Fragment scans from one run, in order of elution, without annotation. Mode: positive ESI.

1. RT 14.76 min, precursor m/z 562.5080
strong (>30%): 123.1129 167.1480 276.1105 333.2084 383.1405 411.0743 498.3617 518.2531 545.2531

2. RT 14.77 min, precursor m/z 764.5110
strong (>30%): 764.5211
medium (5-30%): 231.0917 453.3260 481.0584 597.3270 659.0992 677.1730 736.1695
weak (<5%): 456.3448 478.3316 563.3836 597.3105 700.5864 748.5883

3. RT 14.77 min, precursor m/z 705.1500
strong (>30%): 168.0653 229.1544 244.1615 293.1847 330.7054 387.0522 430.2764 482.3038 545.3608 573.6528 621.4275 622.9639 658.7713 678.4106

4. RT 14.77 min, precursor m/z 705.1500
strong (>30%): 215.1469 219.1379 273.1770 331.7223 494.1867 558.9658 609.7683 623.9561 663.4622 687.7919
medium (5-30%): 187.1099 274.9823 410.2463 705.1469

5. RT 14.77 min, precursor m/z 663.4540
strong (>30%): 663.4617
medium (5-30%): 183.0994 321.2379 413.3159 435.3806 551.3579 604.1958 604.9539 628.6336 633.2277 636.4455

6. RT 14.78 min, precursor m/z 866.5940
strong (>30%): 866.5842
medium (5-30%): 233.1692 287.1909 316.2761 389.2866 464.5132 506.3997 585.3798 605.5062 606.3816 821.6179 851.4043
weak (<5%): 646.3987 693.6871

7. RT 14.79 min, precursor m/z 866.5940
strong (>30%): 215.1438 238.1516 614.3232 695.8228 707.5681 707.8191 718.1157 729.7353 737.5733 746.7673 781.6227 803.5820 821.5231

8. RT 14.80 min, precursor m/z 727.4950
strong (>30%): 727.5037
weak (<5%): 262.1837 273.6985 371.8765 429.0933 613.4020 628.3823 664.4389 685.4379 686.4211 686.4544 694.5087 699.0508 699.4827

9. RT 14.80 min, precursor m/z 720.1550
strong (>30%): 93.0753 267.1798 331.1913 389.2585 403.2566 432.2665 460.7767 554.8577 584.9268 662.9393
medium (5-30%): 158.1206 201.1241 315.0384 525.8429

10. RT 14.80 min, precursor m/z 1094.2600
strong (>30%): 1094.2473
medium (5-30%): 191.1213 503.5871 559.5098 847.2411 1028.2253 1066.3990
weak (<5%): 549.3233

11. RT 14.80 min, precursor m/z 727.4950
strong (>30%): 727.5056
weak (<5%): 81.0294 131.0734 233.1717 303.1765 383.3255 412.0513 440.3579 464.8914 481.0274 485.2847 504.3123 686.4343 694.9650

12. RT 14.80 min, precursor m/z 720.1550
strong (>30%): 107.9676 244.1658 341.3455 408.2583 426.8615 490.2982 524.4927 526.3375 592.1166 600.4006 606.3605 685.4363 687.9279 720.1657

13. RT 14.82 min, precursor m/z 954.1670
strong (>30%): 954.1657
medium (5-30%): 801.8553 809.5690 812.7888 872.9417 949.6746
weak (<5%): 362.2390 726.2327 911.5953

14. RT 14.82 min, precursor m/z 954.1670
strong (>30%): 107.9701 111.1204 133.0672 205.1737 391.1718 537.2499 593.6379 671.8323 718.0990 873.9517 912.6254 934.2396 939.7712

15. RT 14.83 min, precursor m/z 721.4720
strong (>30%): 117.0942 174.0176 175.1306 203.1652 397.3020 402.3915 407.2014 467.3052 542.8775 554.4213 594.1780 639.8997

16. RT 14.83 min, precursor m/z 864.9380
strong (>30%): 217.1240 244.1811 291.8563 308.8678 328.9790 331.2214 467.3085 564.3945 679.4965 691.1439 728.5353 751.5403 793.6196 855.5495

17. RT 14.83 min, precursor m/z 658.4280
strong (>30%): 133.0871 363.2568 437.6642 459.2895 490.2592 533.8100 620.5157
medium (5-30%): 89.0595 219.1365 349.1891 368.9564 421.0706 460.2848 491.2546

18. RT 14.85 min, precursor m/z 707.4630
strong (>30%): 663.4454 707.4661
medium (5-30%): 100.0845 173.1108 222.1561 277.1710 319.1205 380.0608 499.5299 521.3918 568.2900 586.5355 666.9588 688.7991

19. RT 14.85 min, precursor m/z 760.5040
strong (>30%): 117.0937 158.0965 186.1225 273.1837 325.0786 355.0682 357.0765 371.0972 425.2069 473.3333 523.3864 567.8326 569.3634 743.6868

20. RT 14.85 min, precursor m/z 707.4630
strong (>30%): 707.4734
medium (5-30%): 496.5237 566.4956 626.9987 663.4541 680.4644 704.1671
weak (<5%): 58.0327 367.3186 429.0845 469.1948 494.9951 666.9963 671.5839

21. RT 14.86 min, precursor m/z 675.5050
strong (>30%): 217.1269 248.2451 283.2664 285.2383 330.0663 398.3561 421.3146 549.8829 559.4537 634.4258 635.5652

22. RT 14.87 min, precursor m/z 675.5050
strong (>30%): 237.1521 273.1894 319.9752 339.2829 351.0531 436.7734 482.3060 595.0129 595.0921 613.5811 630.4175 651.4366 664.0281

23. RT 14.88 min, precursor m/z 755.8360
strong (>30%): 755.8429
medium (5-30%): 266.1625 357.1711 379.1700 419.2559 447.2878 449.0331 515.9711 574.9945 628.2983 674.9841 719.5581 721.5845

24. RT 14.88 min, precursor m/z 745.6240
strong (>30%): 112.9576 745.6182
medium (5-30%): 196.0956 253.0133 269.9597 345.2437 403.3639 417.0403 422.6865 558.9500 698.4963 705.4889 717.4763 717.5556

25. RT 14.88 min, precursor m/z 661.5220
strong (>30%): 125.0951 179.1161 192.1484 223.2350 267.1560 326.3132 338.1269 341.3008 359.6650 633.3890

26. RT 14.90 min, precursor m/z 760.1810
strong (>30%): 355.0702 371.1014 760.1738
medium (5-30%): 223.0575 281.0503 281.0669 305.1474 355.0952 371.1237 429.0950 430.0896 715.3383 715.4737 744.2377

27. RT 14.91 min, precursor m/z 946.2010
strong (>30%): 946.2040
medium (5-30%): 79.9710 256.0410 501.4782 660.1384 699.9224 710.2723 735.5099 744.5422 835.1018 862.0991 871.9767 920.1678 940.8348

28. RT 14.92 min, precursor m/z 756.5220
strong (>30%): 756.5176
medium (5-30%): 117.0908 179.1749 239.1703 317.1372 321.1118 367.0755 415.8144 427.2965 514.9073 554.3843 598.2340 637.8925 643.4956

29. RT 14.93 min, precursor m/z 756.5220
strong (>30%): 756.5245
medium (5-30%): 174.0934 214.1424 667.9691 735.7240
weak (<5%): 270.2441 273.1867 396.7148 431.2849 488.8012 493.1109 596.4113 600.3195 692.4037

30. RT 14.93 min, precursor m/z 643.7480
strong (>30%): 89.0641 133.0925 282.2632 283.3083 327.0255 399.0594 415.2523 451.8325 459.2594 501.9091 603.3035

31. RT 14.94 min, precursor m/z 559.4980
strong (>30%): 223.1335 263.1281 315.0316 356.0656 387.2160 412.2455 501.4265 519.2484 520.4200

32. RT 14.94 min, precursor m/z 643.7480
strong (>30%): 133.0842 265.1620 282.2962 283.1035 388.1051 395.2504 436.3234 459.2854 503.3167 560.2592 563.5685 567.3343 621.3886 633.9521

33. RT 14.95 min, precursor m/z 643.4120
strong (>30%): 133.0898 239.0902 287.9533 351.0445 386.1428 388.3001 411.2374 417.8858 599.3408 614.9080

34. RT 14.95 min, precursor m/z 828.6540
strong (>30%): 183.0623 354.9664 447.5338 564.7048 571.4723 713.3189 714.9332 783.5706 786.9888 819.6689

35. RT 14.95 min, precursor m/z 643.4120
strong (>30%): 643.4106
medium (5-30%): 214.0038 343.2199 365.1882 389.2721 400.9464 437.4273 453.2518 459.2930 500.2879 606.3461 633.2377 635.1753

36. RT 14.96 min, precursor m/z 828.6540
strong (>30%): 828.6630
medium (5-30%): 381.1355 516.8334 572.5012 611.3842 726.4806 726.6202 727.3708 779.8674 800.8231 824.4815
weak (<5%): 662.8424 746.9701

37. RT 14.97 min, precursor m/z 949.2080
strong (>30%): 949.2066
medium (5-30%): 233.1774 327.1808 507.0776 520.1483 666.1337 690.4501 799.0098 909.8670 922.6398 940.5720

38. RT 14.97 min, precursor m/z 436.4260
strong (>30%): 354.3756
medium (5-30%): 121.1022 196.1212 352.1855 355.3802 374.2713 389.2643
weak (<5%): 190.0903 337.2133 409.1861

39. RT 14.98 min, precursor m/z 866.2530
strong (>30%): 397.0432 866.2418
medium (5-30%): 343.1810 373.2190 525.8411 529.2733 605.5043 708.4588 715.4513 782.9376 821.5741 830.0367 847.2468 850.9629

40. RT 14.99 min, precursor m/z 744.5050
strong (>30%): 154.9277 177.1178 211.1015 460.9235 467.2997 488.3014 496.2128 577.3946 612.1387 660.9962 682.0765 708.5136 731.4237 735.4734

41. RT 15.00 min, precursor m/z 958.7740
strong (>30%): 958.7750
medium (5-30%): 571.9392 618.0870 676.6054 874.9896
weak (<5%): 469.1583 685.4377 736.5583 758.8849 836.4890 851.9769 916.5720 937.2916 950.6573

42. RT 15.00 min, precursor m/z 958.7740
strong (>30%): 958.7604
medium (5-30%): 465.3292 634.4160 659.4929 673.1096 684.4204 794.1653 815.6106 829.2578 858.6957 898.9594 936.9691 956.8513

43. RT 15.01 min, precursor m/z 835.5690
strong (>30%): 835.5676
medium (5-30%): 117.0889 417.2259 487.3704 525.3498 561.3987 577.3472 655.9405 732.5337 754.9448
weak (<5%): 667.3710 731.5065 752.9352 787.5314

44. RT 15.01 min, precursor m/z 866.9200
strong (>30%): 866.9164
medium (5-30%): 249.0720 377.0750 414.1342 426.0434 472.9697 503.3179 525.8223 526.1721 562.8702 650.3981 784.9209 831.6177 833.1102

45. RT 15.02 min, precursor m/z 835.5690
strong (>30%): 835.5783
medium (5-30%): 596.4867
weak (<5%): 369.2180 461.3442 505.3635 511.6938 516.6872 662.7685 669.6899 683.9177 718.4489 732.1462 786.5268 787.0281

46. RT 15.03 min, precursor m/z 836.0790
strong (>30%): 836.0718
medium (5-30%): 59.0531 157.1004 273.1049 773.5410 828.7057
weak (<5%): 482.3226 564.4642 608.9121 738.5117 801.6456

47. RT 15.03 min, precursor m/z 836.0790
strong (>30%): 836.0731
medium (5-30%): 230.1568 403.7440 550.2264 623.4943 716.9597 786.5291 791.6561 801.9915
weak (<5%): 104.1081 115.0708 539.3719 732.6978 751.2449

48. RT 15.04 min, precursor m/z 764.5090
strong (>30%): 764.5195
medium (5-30%): 373.1042 750.1830
weak (<5%): 115.0749 196.1032 300.0709 355.0758 374.1049 506.1072 629.0847 647.2395 721.2125 737.5082

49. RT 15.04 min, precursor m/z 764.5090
strong (>30%): 764.5061
medium (5-30%): 269.2098 364.1567 372.1102 402.7630 434.2291 447.1927 588.8278 589.0882 625.5140 665.5597 681.2851 718.5280 737.5581

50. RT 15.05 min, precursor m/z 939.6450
strong (>30%): 939.6373
medium (5-30%): 117.0945 341.7645 403.1084 502.0648 612.0872 643.4818 807.4994 848.3648 858.8281 873.5974 878.3969 894.9118

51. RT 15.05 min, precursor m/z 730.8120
strong (>30%): 100.1105 186.1188 350.2867 389.1935 441.2354 478.1303 491.7229 562.0057 655.5062 662.5535 674.4032 695.2361 707.4402 728.3983

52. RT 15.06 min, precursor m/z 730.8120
strong (>30%): 113.0498 153.0895 186.1169 198.1293 217.0862 369.3655 427.3015 491.9257 569.3388 575.2524 595.6818 598.3820 627.4838 685.4755

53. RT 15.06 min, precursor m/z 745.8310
strong (>30%): 745.8248
medium (5-30%): 232.1227 419.9974 578.4769 583.5103 660.1971 681.1320 700.4979 705.4822 718.3163 718.5316 744.1500
weak (<5%): 233.9321 743.9834

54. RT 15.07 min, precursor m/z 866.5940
strong (>30%): 866.5864
medium (5-30%): 674.9302 826.9852
weak (<5%): 283.3069 306.2380 322.7234 748.5554 754.2496 784.6442 822.2036 851.4196

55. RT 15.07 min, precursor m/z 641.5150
strong (>30%): 227.9274 307.1392 431.2979 499.5461 551.1790 556.3055 569.3062 600.4711 630.8855

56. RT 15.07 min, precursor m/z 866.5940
strong (>30%): 866.5868
medium (5-30%): 352.9418 373.2364 549.6191 619.1268 696.4706 720.0349 732.9582 740.0559 744.1919 765.5579 814.5450 828.7429 843.5576

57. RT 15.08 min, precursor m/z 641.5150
strong (>30%): 89.0633 147.1238 217.0980 267.0366 371.2207 523.4717 568.2603 580.4449 595.5101 600.4734 623.7072 624.2971

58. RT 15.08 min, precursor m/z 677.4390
strong (>30%): 161.0169 283.0605 343.2370 374.0475 482.9349 542.9517 570.1349 605.5469 622.1404 628.7806 664.7274 675.4938

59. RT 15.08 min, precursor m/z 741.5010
strong (>30%): 741.4934
medium (5-30%): 117.0885 251.1289 422.2777 439.6804 447.3026 540.6058 584.3089 697.4296
weak (<5%): 293.9073 569.3937 641.3571 650.0764 700.5833

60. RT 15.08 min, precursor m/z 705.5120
strong (>30%): 705.5136
medium (5-30%): 124.0887 449.2955 463.3221 614.9388 621.4246 652.3787 693.4821
weak (<5%): 140.0658 316.3125 349.1776 485.3064 561.4675 678.7639

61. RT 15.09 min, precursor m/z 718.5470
strong (>30%): 168.0624 222.1197 301.0766 363.2973 385.1769 385.3213 402.2024 428.9750 466.2071 467.8695 526.3580 541.1760 656.6096 693.4507

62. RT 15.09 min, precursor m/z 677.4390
strong (>30%): 649.1277 655.0884
medium (5-30%): 222.9713 367.1029 461.4979 541.2728 594.9558 596.9724 656.9244

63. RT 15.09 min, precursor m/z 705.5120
strong (>30%): 110.1075 463.0442 468.9401 582.7333 608.4070 665.5054
medium (5-30%): 215.1287 225.8748 262.1566 436.2748 451.9742 463.3017 473.4265 664.4483

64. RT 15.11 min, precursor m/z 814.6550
strong (>30%): 814.6595
medium (5-30%): 393.2836 409.2539 597.4474 629.0728 685.7174 741.1708

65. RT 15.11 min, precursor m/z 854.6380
strong (>30%): 854.6360
medium (5-30%): 262.2043 454.2887 525.4063 559.0656 722.4803 766.5507 797.6461
weak (<5%): 132.9878 633.3356 735.4843 737.3705 847.6437

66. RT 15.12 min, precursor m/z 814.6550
strong (>30%): 814.6534
medium (5-30%): 99.0847 501.2084 723.5354 724.5137 727.6557 747.3972 768.4832 773.9915 787.2099 788.9872 799.0628
weak (<5%): 540.4385 581.3574

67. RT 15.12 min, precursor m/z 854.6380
strong (>30%): 101.0646 347.1937 357.1389 552.2976 575.5325 576.5279 611.2555 627.5638 727.2493 765.2640 769.4492 834.8165
medium (5-30%): 678.4371

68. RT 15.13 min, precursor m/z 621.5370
strong (>30%): 621.5428
medium (5-30%): 566.3058
weak (<5%): 140.0682 197.1360 217.1410 235.2403 313.2066 323.1750 393.3355 408.1447 441.3384 565.3231 582.3814

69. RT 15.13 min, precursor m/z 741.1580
strong (>30%): 741.1650
medium (5-30%): 115.0806 347.0905 365.3495 486.2850 505.3384 600.3533 633.3527 697.5154 703.5449 715.4387
weak (<5%): 223.8081 520.2613 563.3766

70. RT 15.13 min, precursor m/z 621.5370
strong (>30%): 621.5391
medium (5-30%): 170.0978 227.9441 239.1404 257.1413 301.0776 369.3555 585.5110
weak (<5%): 98.9857 236.1374 364.3383 405.9789 437.7835 512.2724

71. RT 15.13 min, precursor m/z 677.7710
strong (>30%): 59.0620 215.1771 435.2070 545.4533 596.9708 637.4857 646.2823

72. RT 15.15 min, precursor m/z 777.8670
strong (>30%): 185.1132 395.2638 535.4605 572.0034 638.0500 652.4398 742.5057
medium (5-30%): 144.9809 266.9875 410.1793 463.1536 533.3146 605.3917 623.4383

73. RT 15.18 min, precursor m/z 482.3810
strong (>30%): 441.2961
medium (5-30%): 111.0450 133.0874 176.1044 177.1113 283.1643 442.2894 442.3055 466.2053
weak (<5%): 260.9535 284.1811 342.1554 356.1383 456.0451

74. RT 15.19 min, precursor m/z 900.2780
strong (>30%): 117.0989 257.0295 365.1981 385.0881 386.1809 506.3324 679.0864 692.4389 729.7563 812.2896 853.5726 859.8204 860.7094 877.9202

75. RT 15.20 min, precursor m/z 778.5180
strong (>30%): 175.1339 320.8710 372.2330 550.3560
medium (5-30%): 215.1582 259.9320 425.0065 447.2887 455.0071 463.2815 480.0516 657.5119 663.1024 667.2942

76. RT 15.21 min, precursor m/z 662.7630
strong (>30%): 231.0423 466.3094 495.2695 503.2363 553.5401 573.5352 579.0194 607.3903 608.3956 617.7156 636.8026
medium (5-30%): 196.1362 486.9707 551.3185

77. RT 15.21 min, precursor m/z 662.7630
strong (>30%): 356.0987 505.3335 529.1570 547.3494 607.3938 643.9431 662.7564
medium (5-30%): 102.0944 240.8630 475.3488 551.3037 551.3281 580.9847 618.3851

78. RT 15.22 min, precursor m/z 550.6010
strong (>30%): 231.0633 267.2965 280.0928 281.2876 281.3048 296.2898 310.3145 384.1964 495.2701 522.3471 545.8705
medium (5-30%): 95.0857 199.1162 282.2620

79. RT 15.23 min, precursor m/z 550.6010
strong (>30%): 238.2232 268.2640 281.2957 282.2786 282.2979 296.2971 307.0181 310.3150 313.3215 327.3518 358.2880 383.1781 477.5226
medium (5-30%): 285.2900

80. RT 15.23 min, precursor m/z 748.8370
strong (>30%): 155.0991 324.7069 327.9942 369.2343 396.9539 397.1184 447.2859 496.8371 519.3308 529.0731 547.6685 566.9056 636.0934 704.4988

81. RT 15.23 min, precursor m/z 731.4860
strong (>30%): 731.4839
medium (5-30%): 147.0420 236.1309 249.0751 468.1325 488.9082 564.2831 578.9182 643.6102 688.4285 690.9755 698.9125 711.8023

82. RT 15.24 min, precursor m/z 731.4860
strong (>30%): 731.4943
medium (5-30%): 234.9743 273.1665 392.7368 479.3801 505.3744 603.1694 708.4614 726.5342
weak (<5%): 249.2557 325.9476 357.1480 380.2516 693.5733

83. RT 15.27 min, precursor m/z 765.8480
strong (>30%): 765.8458
medium (5-30%): 209.1373 219.0941 222.1915 279.2428 401.8744 463.2299 598.3428 624.0744 626.4417 724.5669 760.1897

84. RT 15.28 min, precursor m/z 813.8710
strong (>30%): 813.8784
medium (5-30%): 231.0261 586.3267 636.4320 745.6858 786.0551
weak (<5%): 333.1821 432.2953 641.0675 671.2726 725.6930 765.4751 785.4871 804.4365

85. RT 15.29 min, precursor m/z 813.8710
strong (>30%): 813.8794
medium (5-30%): 356.2348 620.4133
weak (<5%): 299.1347 340.1113 576.9770 616.4414 644.9984 742.4692 767.4955

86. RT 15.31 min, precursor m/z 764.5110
strong (>30%): 764.5154
medium (5-30%): 203.0330 292.9336 462.1517 463.1286 541.3282 648.4498 697.3196 705.4528 710.5449 719.4978 725.0846 725.8035 750.7355

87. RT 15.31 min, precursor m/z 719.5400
strong (>30%): 719.5445
medium (5-30%): 168.0670 312.3022 424.4430 441.3206 463.3136 661.2886 674.8765
weak (<5%): 203.0305 255.1596 301.0841 570.4305 674.4799 706.0776

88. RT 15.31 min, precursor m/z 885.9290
strong (>30%): 885.9316
medium (5-30%): 173.1526 296.2703 376.9464 542.8314 558.9733 629.1858 778.5444 848.5814

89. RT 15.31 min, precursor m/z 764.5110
strong (>30%): 764.5195
medium (5-30%): 101.0736 365.3192 366.2044 437.7755 524.0994 633.2176 648.1019 661.5348 716.5853 736.7370
weak (<5%): 115.0727 206.1630 595.4274

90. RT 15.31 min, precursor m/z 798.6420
strong (>30%): 97.1044 161.0126 341.7852 434.2559 461.9019 531.4377 570.6464 572.4807 615.4752 679.0974 741.3257 742.5334 772.6161

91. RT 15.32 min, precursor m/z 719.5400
strong (>30%): 719.5419
medium (5-30%): 200.9480 283.2625 313.0957
weak (<5%): 183.0703 282.2504 339.3308 347.0590 496.6810 505.3208 514.9524 636.9487 693.9403

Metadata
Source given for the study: cover crops
Preparation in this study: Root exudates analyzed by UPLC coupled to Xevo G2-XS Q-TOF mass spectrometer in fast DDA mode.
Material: root exudate
Data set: CoverCrop RootExudates LCMS/MS DDA
Accession: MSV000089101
